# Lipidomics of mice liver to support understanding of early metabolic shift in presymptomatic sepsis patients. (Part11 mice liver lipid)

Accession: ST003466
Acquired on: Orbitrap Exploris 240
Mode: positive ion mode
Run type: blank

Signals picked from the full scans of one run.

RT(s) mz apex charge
967 894.809 9.1e4 -
967 850.784 7.4e4 1
967 950.874 6.5e4 -
967 210.110 5.2e4 -
967 723.581 5.0e4 -
967 267.132 4.8e4 -
967 794.722 1.6e5 -
967 1064.302 7.0e4 2
967 391.284 6.1e4 -
967 755.552 6.0e4 -
967 815.652 5.8e4 -
967 663.166 5.7e4 -
967 710.518 5.6e4 -
967 895.334 5.4e4 -
967 1041.635 4.6e4 -
968 956.708 5.0e4 -
969 623.804 8.3e4 -
969 851.710 8.1e4 -
969 841.669 7.2e4 -
969 743.546 6.8e4 -
969 848.767 6.0e4 -
969 691.507 5.7e4 -
969 902.816 4.9e4 -
969 1014.749 4.8e4 -
969 825.694 1.2e5 1
969 1035.681 6.6e4 -
969 595.372 5.3e4 -
969 541.450 4.6e4 -
970 820.738 1.9e5 1
970 893.701 1.2e5 1
970 876.642 5.9e4 -
970 559.425 4.6e4 -
971 872.770 1.8e5 1
971 877.725 1.3e5 1
971 954.846 1.0e5 1
971 876.800 8.8e4 -
971 928.833 8.7e4 1
971 842.672 6.7e4 -
971 875.986 5.4e4 -
971 587.868 5.0e4 -
971 799.588 4.9e4 -
971 846.754 1.4e5 1
972 903.740 1.7e5 1
972 919.715 1.2e5 1
972 776.574 6.6e4 -
972 748.215 6.4e4 -
972 486.867 5.6e4 -
972 603.452 5.4e4 -
972 803.652 1.3e5 1
972 796.582 6.8e4 -
972 786.578 6.7e4 -
972 498.901 6.4e4 -
972 673.493 6.0e4 -
972 1291.405 5.3e4 -
972 1071.791 5.0e4 -
973 1424.391 1.9e5 -
973 832.608 9.9e4 -
973 1481.456 7.7e4 1
973 736.753 7.6e4 -
973 565.566 6.0e4 -
973 1466.417 6.0e4 -
973 782.579 5.3e4 -
973 1062.780 5.1e4 -
974 809.742 9.8e4 -
974 835.618 7.8e4 -
974 1013.750 5.1e4 -
974 1102.312 9.4e4 -
974 1100.813 8.2e4 2
974 806.591 7.2e4 -
974 327.008 5.8e4 -
974 500.320 4.7e4 -
974 584.358 4.6e4 -
975 387.215 5.5e4 -
976 808.739 1.5e5 -
976 829.668 5.3e4 -
976 813.694 1.1e5 1
976 864.799 7.5e4 1
976 848.627 5.9e4 -
976 441.887 5.1e4 -
976 485.388 4.7e4 -
977 927.686 6.3e4 -
977 791.588 5.9e4 -
977 740.885 5.4e4 -
978 839.709 8.1e4 -
978 686.505 6.6e4 -
978 584.438 5.4e4 -
978 653.407 5.4e4 -
978 765.574 6.8e4 -
979 759.901 8.4e4 -
979 847.618 7.2e4 -
979 927.807 6.5e4 -
980 744.653 9.4e4 -
980 931.758 7.9e4 -
980 352.898 7.0e4 -
980 211.144 5.1e4 -
980 839.625 1.8e5 -
980 801.589 1.2e5 -
980 803.588 1.2e5 -
980 439.382 9.5e4 -
980 719.195 9.4e4 -
